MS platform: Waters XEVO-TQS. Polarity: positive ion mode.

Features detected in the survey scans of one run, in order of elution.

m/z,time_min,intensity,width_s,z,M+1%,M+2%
598.611,7.70,6.9e7,12,-,-,-
598.675,7.70,6.5e7,10,-,-,-
598.035,7.70,5.8e7,10,-,-,-
598.739,7.70,5.1e7,10,-,-,-
598.803,7.70,4.7e7,8,-,-,-
832.673,7.70,3.9e7,8,-,-,-
832.737,7.70,3.5e7,8,-,-,-
554.307,7.73,7.4e7,12,-,-,-
554.499,7.73,7.3e7,12,-,-,-
554.435,7.73,7.2e7,12,-,-,-
554.243,7.73,7.1e7,12,-,-,-
554.371,7.73,7.0e7,12,-,-,-
554.179,7.73,7.0e7,12,-,-,-
554.691,7.73,6.4e7,10,-,-,-
554.563,7.73,6.3e7,12,-,-,-
554.051,7.73,5.9e7,10,-,-,-
553.987,7.73,5.3e7,8,-,-,-
554.755,7.73,4.7e7,8,-,-,-
788.691,7.73,4.6e7,12,-,-,-
788.115,7.73,3.3e7,18,-,-,-
554.627,7.77,6.8e7,10,-,-,-
554.115,7.77,6.2e7,10,-,-,-
744.709,7.77,4.4e7,22,-,-,-
788.755,7.77,4.2e7,14,-,-,-
744.133,7.77,3.9e7,33,-,-,-
744.773,7.77,3.5e7,8,-,-,-
788.819,7.77,3.4e7,8,-,-,-
744.069,7.77,3.3e7,12,-,-,-
421.390,7.77,2.9e7,10,-,-,-
510.514,7.80,5.0e7,10,-,-,-
510.386,7.80,5.0e7,10,-,-,-
510.194,7.80,4.9e7,10,-,-,-
510.258,7.80,4.9e7,10,-,-,-
510.450,7.80,4.8e7,10,-,-,-
510.322,7.80,4.6e7,10,-,-,-
510.130,7.80,4.6e7,10,-,-,-
510.066,7.80,4.4e7,8,-,-,-
510.578,7.80,4.4e7,10,-,-,-
700.726,7.80,4.4e7,29,-,-,-
510.642,7.80,4.2e7,8,-,-,-
510.002,7.80,3.4e7,8,-,-,-
700.790,7.83,3.7e7,18,-,-,-
701.238,7.83,2.8e7,8,-,-,-
252.476,7.87,3.6e7,22,-,-,-
657.704,7.87,3.2e7,24,-,-,-
701.174,7.87,3.0e7,8,-,-,-
701.559,7.87,2.7e7,12,-,-,-
612.312,7.90,5.5e7,22,-,-,-
612.120,7.90,5.5e7,22,-,-,-
612.376,7.90,5.4e7,24,-,-,-
612.184,7.90,5.4e7,22,-,-,-
612.568,7.90,4.8e7,14,-,-,-
612.504,7.90,4.7e7,24,-,-,-
612.632,7.90,4.4e7,14,-,-,-
612.696,7.90,4.2e7,10,-,-,-
612.056,7.94,4.1e7,20,-,-,-
611.992,7.94,3.0e7,10,-,-,-
251.451,7.97,8.7e7,41,-,-,-
254.269,7.97,8.1e7,35,-,-,-
252.412,7.97,5.5e7,35,-,-,-
568.264,7.97,4.3e7,14,-,-,-
568.328,7.97,3.9e7,16,-,-,-
568.392,7.97,3.9e7,14,-,-,-
568.520,7.97,3.8e7,10,-,-,-
568.200,7.97,3.7e7,10,-,-,-
568.456,7.97,3.7e7,16,-,-,-
568.136,7.97,3.6e7,12,-,-,-
699.958,7.97,3.5e7,35,-,-,-
568.072,7.97,3.2e7,12,-,-,-
254.205,8.00,9.2e7,39,-,-,-
253.436,8.00,4.4e7,31,-,-,-
254.397,8.00,3.2e7,18,-,-,-
717.244,8.00,2.9e7,16,-,-,-
423.438,8.04,3.4e7,37,-,-,-
424.207,8.04,3.3e7,33,-,-,-
278.794,8.07,5.4e7,35,-,-,-
573.962,8.07,3.0e7,24,-,-,-
572.041,8.07,2.9e7,16,-,-,-
279.242,8.11,5.1e7,27,-,-,-
278.730,8.11,5.1e7,39,-,-,-
700.022,8.11,3.9e7,35,-,-,-
849.702,8.11,3.3e7,31,-,-,-
672.749,8.11,3.2e7,18,-,-,-
760.842,8.11,3.1e7,20,-,-,-
848.998,8.11,2.8e7,18,-,-,-
776.015,8.11,2.7e7,16,-,-,-
278.858,8.14,5.7e7,35,-,-,-
279.178,8.14,5.3e7,33,-,-,-
172.046,8.14,4.4e7,37,-,-,-
278.602,8.14,4.2e7,27,-,-,-
849.382,8.14,3.8e7,39,-,-,-
327.074,8.14,3.6e7,20,-,-,-
849.254,8.14,3.6e7,35,-,-,-
573.834,8.14,3.5e7,33,-,-,-
278.538,8.14,3.4e7,22,-,-,-
551.490,8.14,3.2e7,18,-,-,-
671.917,8.14,3.2e7,29,-,-,-
595.410,8.14,3.1e7,18,-,-,-
422.222,8.14,3.0e7,24,-,-,-
584.014,8.14,3.0e7,22,-,-,-
279.114,8.17,5.6e7,39,-,-,-
278.922,8.17,5.4e7,39,-,-,-
172.110,8.17,4.5e7,20,-,-,-
279.306,8.17,4.3e7,27,-,-,-
171.661,8.17,4.1e7,22,-,-,-
171.790,8.17,4.0e7,24,-,-,-
171.597,8.17,3.9e7,20,-,-,-
849.510,8.17,3.8e7,47,-,-,-
655.399,8.17,3.8e7,31,-,-,-
849.446,8.17,3.7e7,37,-,-,-
847.973,8.17,3.6e7,37,-,-,-
849.574,8.17,3.6e7,35,-,-,-
849.638,8.17,3.6e7,33,-,-,-
805.464,8.17,3.4e7,31,-,-,-
571.785,8.17,3.1e7,24,-,-,-
805.656,8.17,3.1e7,10,-,-,-
760.906,8.17,3.1e7,22,-,-,-
326.946,8.17,3.0e7,16,-,-,-
571.529,8.17,3.0e7,18,-,-,-
279.050,8.21,6.0e7,53,-,-,-
278.986,8.21,5.9e7,35,-,-,-
278.666,8.21,5.0e7,27,-,-,-
171.854,8.21,4.9e7,33,-,-,-
171.982,8.21,4.8e7,24,-,-,-
171.725,8.21,4.6e7,31,-,-,-
171.918,8.21,4.3e7,35,-,-,-
172.174,8.21,4.1e7,20,-,-,-
172.238,8.21,3.8e7,20,-,-,-
761.034,8.21,3.3e7,24,-,-,-
717.372,8.21,3.2e7,18,-,-,-
363.315,8.24,9.2e7,106,-,-,-
363.379,8.24,6.6e7,133,-,-,-
848.806,8.24,3.8e7,57,-,-,-
805.528,8.24,3.7e7,27,-,-,-
171.533,8.24,3.3e7,18,-,-,-
327.138,8.24,3.2e7,22,-,-,-
499.566,8.28,4.0e7,55,-,-,-
761.098,8.28,3.6e7,29,-,-,-
849.126,8.28,3.4e7,41,-,-,-
327.010,8.28,3.4e7,16,-,-,-
849.190,8.28,3.4e7,37,-,-,-
805.016,8.28,3.4e7,31,-,-,-
363.444,8.31,4.6e7,59,-,-,-
700.086,8.38,1.0e8,12,-,-,-
362.291,8.38,1.0e8,126,-,-,-
788.115,8.38,9.4e7,20,-,-,-
362.355,8.38,8.5e7,128,-,-,-
543.359,8.38,5.4e7,49,-,-,-
543.615,8.38,4.5e7,63,-,-,-
543.295,8.38,4.4e7,55,-,-,-
499.630,8.38,3.9e7,29,-,-,-
543.679,8.38,3.8e7,43,-,-,-
521.783,8.38,3.7e7,24,-,-,-
543.167,8.38,3.6e7,55,-,-,-
761.354,8.38,3.4e7,53,-,-,-
536.252,8.41,1.0e8,12,-,-,-
536.316,8.41,1.0e8,12,-,-,-
656.871,8.41,1.0e8,92,-,-,-
656.103,8.41,1.0e8,88,-,-,-
657.128,8.41,8.9e7,94,-,-,-
657.064,8.41,8.5e7,100,-,-,-
656.039,8.41,8.5e7,88,-,-,-
657.192,8.41,8.2e7,100,-,-,-
536.444,8.41,7.9e7,12,-,-,-
536.380,8.41,7.9e7,12,-,-,-
657.256,8.41,7.2e7,96,-,-,-
655.975,8.41,6.7e7,90,-,-,-
657.320,8.41,6.6e7,94,-,-,-
657.448,8.41,6.0e7,88,-,-,-
657.576,8.41,5.7e7,55,-,-,-
657.512,8.41,5.7e7,55,-,-,-
657.640,8.41,5.3e7,53,-,-,-
655.911,8.41,5.0e7,57,-,-,-
521.142,8.41,4.2e7,20,-,-,-
657.768,8.41,4.2e7,39,-,-,-
363.508,8.41,3.8e7,51,-,-,-
551.234,8.41,3.7e7,18,-,-,-
655.847,8.41,3.5e7,51,-,-,-
358.321,8.45,4.5e7,45,-,-,-
99.999,8.45,4.5e7,47,-,-,-
100.128,8.45,4.5e7,47,-,-,-
521.206,8.45,4.2e7,59,-,-,-
99.935,8.45,4.1e7,45,-,-,-
100.256,8.45,4.1e7,35,-,-,-
99.871,8.45,3.8e7,45,-,-,-
521.014,8.45,3.8e7,33,-,-,-
99.807,8.45,3.8e7,18,-,-,-
761.290,8.45,3.7e7,57,-,-,-
543.103,8.45,3.5e7,33,-,-,-
543.039,8.48,4.2e7,37,-,-,-
499.374,8.48,4.2e7,59,-,-,-
499.502,8.48,4.1e7,59,-,-,-
145.789,8.48,4.1e7,20,-,-,-
146.174,8.48,3.8e7,12,-,-,-
145.661,8.48,3.8e7,18,-,-,-
805.464,8.48,3.7e7,14,-,-,-
761.226,8.48,3.6e7,55,-,-,-
760.842,8.48,3.3e7,14,-,-,-
521.462,8.51,5.0e7,63,-,-,-
543.487,8.51,4.9e7,59,-,-,-
